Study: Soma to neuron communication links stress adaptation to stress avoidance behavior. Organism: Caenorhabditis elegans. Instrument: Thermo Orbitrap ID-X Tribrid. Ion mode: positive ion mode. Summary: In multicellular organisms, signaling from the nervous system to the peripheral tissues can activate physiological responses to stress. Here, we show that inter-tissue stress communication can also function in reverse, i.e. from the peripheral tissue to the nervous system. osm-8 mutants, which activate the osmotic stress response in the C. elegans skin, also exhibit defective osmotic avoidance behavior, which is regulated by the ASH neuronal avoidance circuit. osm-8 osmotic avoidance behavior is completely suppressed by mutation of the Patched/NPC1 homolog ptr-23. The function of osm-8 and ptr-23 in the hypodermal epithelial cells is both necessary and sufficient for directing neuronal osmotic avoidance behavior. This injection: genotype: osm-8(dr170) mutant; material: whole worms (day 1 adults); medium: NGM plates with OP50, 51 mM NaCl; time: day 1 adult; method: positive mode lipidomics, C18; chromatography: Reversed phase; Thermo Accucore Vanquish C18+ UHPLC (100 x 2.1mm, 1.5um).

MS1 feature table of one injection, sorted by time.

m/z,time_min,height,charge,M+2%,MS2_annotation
461.2726,0.64,2.2e6,-,-,
308.1339,0.64,1.1e6,-,-,C12H22NO8+
416.2276,0.67,2.1e6,-,-,
302.1961,0.67,1.4e6,1,-,C15H28NO5+
283.1751,0.67,1.2e6,-,-,
272.1855,0.70,5.0e7,-,-,C14H26NO4+
346.2222,0.70,4.3e6,1,-,
474.2847,0.72,3.5e7,1,5,C27H40NO6+
286.2011,0.72,1.8e6,-,-,C15H28NO4+
616.3843,0.72,1.1e6,-,-,
305.1569,0.72,9.1e5,-,-,
453.1671,0.75,2.0e7,1,6,
437.1931,0.75,1.8e7,1,-,
267.0602,0.75,6.0e6,1,-,
867.3711,0.75,4.2e6,1,17,
532.3267,0.75,3.1e6,-,-,C30H46NO7+
258.1810,0.75,3.1e6,-,-,
514.3161,0.75,2.1e6,1,-,
349.0633,0.75,1.8e6,-,-,
270.2039,0.75,1.4e6,-,-,
518.3112,0.75,1.2e6,1,-,
360.2379,0.77,6.3e6,1,-,C18H34NO6+
338.1936,0.77,4.5e6,-,-,
585.3743,0.77,1.9e6,-,-,
313.0892,0.77,1.6e6,-,-,C12H18NaO8+
274.1759,0.77,1.1e6,-,-,
272.2582,0.77,9.4e5,-,-,
316.2117,0.80,2.8e8,1,1,
485.3582,0.80,2.7e7,1,-,
555.3637,0.80,3.6e6,1,7,
362.7588,0.80,2.5e6,2,-,
260.2218,0.80,1.5e6,-,-,C14H30NO3+
314.2325,0.80,1.5e6,-,-,C17H32NO4+
348.2101,0.80,1.5e6,-,-,
529.3844,0.80,1.2e6,1,-,C28H53N2O7+
393.2495,0.82,3.3e6,-,-,
547.2801,0.82,2.7e6,-,-,
629.4006,0.82,1.5e6,1,-,
362.2536,0.82,9.1e5,-,-,
474.2687,0.85,3.8e6,1,-,
251.1851,0.85,2.8e6,1,31,
258.2062,0.85,1.3e6,1,-,C14H28NO3+
643.4162,0.85,1.3e6,-,-,
273.1669,0.85,1.1e6,-,-,
358.2586,0.87,6.7e6,1,-,C19H36NO5+
460.2540,0.87,2.3e6,-,-,
252.2168,0.87,1.3e6,-,-,
388.2415,0.90,1.1e6,-,-,
342.2637,0.93,9.4e6,1,-,C19H36NO4+
384.7719,0.93,6.9e6,2,-,
353.2222,0.93,3.9e6,1,-,C22H29N2O2+
768.5363,0.93,3.8e6,1,13,
330.2274,0.93,3.3e6,1,-,
300.1986,0.93,3.0e6,2,-,
511.4102,0.93,1.1e6,1,-,C29H55N2O5+
599.3898,0.95,2.2e7,1,6,
587.3114,0.95,6.9e6,1,8,
316.2382,0.95,1.1e6,-,-,
619.2834,0.98,3.2e6,1,6,
605.2855,0.98,9.7e5,1,-,
574.2855,1.00,9.5e5,1,-,
264.1592,1.03,2.2e6,1,-,C15H22NO3+
255.1953,1.03,1.1e6,1,-,C15H27O3+
277.1433,1.05,1.6e6,1,-,C16H21O4+
419.7743,1.05,1.1e6,2,-,
430.2432,1.08,3.0e7,1,-,C21H36NO8+
393.2859,1.08,6.6e6,1,-,
376.2593,1.08,2.6e6,1,-,C21H34N3O3+
421.3170,1.08,2.6e6,1,-,
463.3642,1.08,2.5e6,1,-,
477.3797,1.08,1.8e6,1,-,
488.3004,1.15,4.2e6,1,5,
448.2535,1.15,1.9e6,-,-,C21H38NO9+
415.2113,1.18,3.9e8,1,4,
432.2378,1.18,2.2e8,1,4,
846.4415,1.18,6.8e7,1,16,
460.2690,1.18,6.7e7,1,5,C26H38NO6+
502.3161,1.18,1.9e7,1,7,C29H44NO6+
281.1381,1.18,1.1e7,1,-,C15H21O5+
473.2643,1.18,8.9e6,-,-,
295.1174,1.18,5.9e6,1,-,C15H19O6+
397.2008,1.18,4.8e6,1,-,C24H29O5+
516.3317,1.18,4.6e6,1,-,C30H46NO6+
298.2011,1.18,3.0e6,-,-,C16H28NO4+
260.1214,1.18,2.7e6,1,-,C14H18N3S+
507.2810,1.18,1.4e6,1,-,
851.3970,1.21,1.5e7,1,16,
458.2535,1.21,9.8e6,1,-,C26H36NO6+
270.3153,1.21,3.3e6,1,-,
415.2292,1.21,2.7e6,1,-,
415.1968,1.21,2.3e6,1,-,
413.2171,1.21,2.0e6,1,-,
415.2258,1.21,2.0e6,1,-,
250.1183,1.21,1.7e6,-,-,
867.3710,1.21,1.6e6,1,-,
432.2574,1.21,1.6e6,-,-,
432.2222,1.21,1.1e6,-,-,
446.2535,1.23,1.3e6,1,-,
545.3218,1.23,1.2e6,-,-,
314.3052,1.26,1.2e6,-,-,C19H40NO2+
387.1928,1.31,3.1e6,1,-,
388.2414,1.46,1.6e6,1,-,C22H34N3OS+
526.3609,1.48,1.9e6,2,-,
503.3245,1.48,1.2e6,1,31,
556.2749,1.51,2.7e6,1,6,C27H42NO11+
441.7877,1.51,2.7e6,2,-,
554.3320,1.66,9.2e5,1,-,
484.2539,1.69,1.5e7,1,4,
512.2852,1.69,2.6e6,1,5,
489.2093,1.69,1.5e6,1,-,
395.2062,1.69,1.1e6,1,-,
467.2273,1.69,9.0e5,1,-,
478.2353,1.79,1.0e6,1,31,
433.1774,1.79,9.3e5,1,37,
882.5679,1.81,2.9e6,1,16,
542.3238,1.84,5.0e6,1,6,LPC 20:5; C28H48NO7P [M+H]+
500.2770,1.84,1.6e6,1,-,LPE 20:5; C25H42NO7P [M+H]+
503.3244,1.84,1.1e6,1,38,
323.2580,1.87,9.2e5,1,-,C20H35O3+
561.3637,1.92,9.0e5,2,-,
713.4216,1.94,4.8e6,1,9,
518.3237,1.97,1.5e6,1,6,LPC 18:3; C26H48NO7P [M+H]+
267.1719,2.02,1.1e6,1,-,C12H27O4P [M+H]+
270.2427,2.14,2.0e6,1,-,
324.2168,2.17,2.4e6,1,-,
279.1590,2.20,4.2e7,1,1,
301.1409,2.20,2.6e7,1,1,
317.1148,2.20,2.2e6,1,9,C16H22KO4+
579.2926,2.20,2.0e6,1,9,
288.2896,2.20,1.2e6,1,-,
494.3240,2.20,1.2e6,1,-,
544.3395,2.22,1.4e6,1,-,LPC 20:4; C28H50NO7P [M+H]+
432.3105,2.27,1.1e6,1,-,C26H42NO4+
482.3239,2.37,1.8e6,1,5,
478.2924,2.47,3.7e6,1,-,
520.3394,2.50,3.7e6,1,5,LPC 18:2; C26H50NO7P [M+H]+
284.2582,2.73,3.8e6,1,-,NAE 15:1; C17H33NO2 [M+H]+
667.9502,2.73,1.0e6,2,-,
583.3768,2.75,1.9e6,2,-,
466.2924,2.80,2.4e6,1,-,LPE 17:1; C22H44NO7P [M+H]+
508.3394,2.85,1.0e7,1,5,
546.3549,2.85,1.3e6,1,-,LPC 20:3; C28H52NO7P [M+H]+
402.3575,2.96,2.8e6,1,3,C23H48NO4+
466.2924,3.01,1.5e6,-,-,LPE 17:1; C22H44NO7P [M+H]+
602.3506,3.03,1.9e6,1,7,
522.3550,3.03,1.7e6,1,-,C26H53NO7P+
574.3192,3.03,1.6e6,1,-,
606.3761,3.06,1.4e6,1,7,
583.3769,3.13,2.6e6,2,-,
1165.7465,3.13,1.1e6,1,29,
496.3396,3.13,1.0e6,1,-,LPC 16:0; C24H50NO7P [M+H]+
676.4180,3.16,1.1e6,1,-,
362.2172,3.16,9.8e5,-,-,C17H32NO7+
339.2892,3.21,1.4e6,1,-,C21H39O3+
480.3083,3.23,2.4e7,1,4,LPE 18:1; C23H46NO7P [M+H]+
498.8038,3.26,2.6e6,2,-,
996.6001,3.26,1.9e6,1,24,
529.3991,3.28,9.3e7,1,5,
522.3553,3.28,1.4e7,1,5,
528.3929,3.28,6.0e6,-,-,
551.3811,3.28,5.2e6,1,5,
454.2927,3.28,2.3e6,1,-,LPE 16:0; C21H44NO7P [M+H]+
1057.7906,3.28,1.8e6,1,-,
620.3918,3.41,4.0e6,1,6,C31H59NO9P+
487.3521,3.44,8.9e6,1,-,
480.3081,3.44,8.5e6,1,4,LPE 18:1; C23H46NO7P [M+H]+
508.3030,3.46,3.5e6,1,-,C24H47NO8P+
378.2121,3.46,1.2e6,-,-,C17H32NO8+
399.3102,3.49,2.8e6,1,-,
850.5420,3.49,2.4e6,1,-,
439.3028,3.49,1.9e6,1,-,
357.2998,3.49,1.7e6,1,-,
417.3209,3.49,1.6e6,1,-,C23H45O6+
462.3787,3.49,1.4e6,1,-,
617.3557,3.49,1.2e6,1,30,
510.3552,3.51,2.5e6,1,-,
576.3317,3.54,2.7e6,1,10,
531.2739,3.54,2.6e6,1,6,
548.3003,3.54,1.9e6,1,-,C33H42NO6+
589.3270,3.54,1.0e6,1,-,
648.4238,3.56,1.5e6,1,-,
650.4025,3.59,1.2e6,1,-,C32H61NO10P+
662.4031,3.59,1.1e6,1,-,
646.4076,3.61,2.2e6,1,-,
468.3083,3.64,3.9e6,1,-,LPE 17:0; C22H46NO7P [M+H]+
690.4339,3.66,1.6e6,1,-,
809.5395,3.66,1.2e6,2,-,
440.3733,3.66,1.0e6,-,-,
672.4233,3.66,1.0e6,1,-,
483.6466,3.69,9.5e5,3,-,
662.4391,3.72,2.7e6,1,7,
725.9694,3.72,1.1e6,2,-,
654.3318,3.74,4.5e7,1,7,
682.3632,3.74,7.9e6,1,7,
637.3051,3.74,7.5e6,1,8,
724.4101,3.74,4.9e6,1,9,
476.3582,3.74,3.5e6,1,-,C25H50NO7+
680.3474,3.74,3.4e6,1,-,
441.3211,3.74,3.2e6,1,-,
504.3896,3.74,2.6e6,1,-,
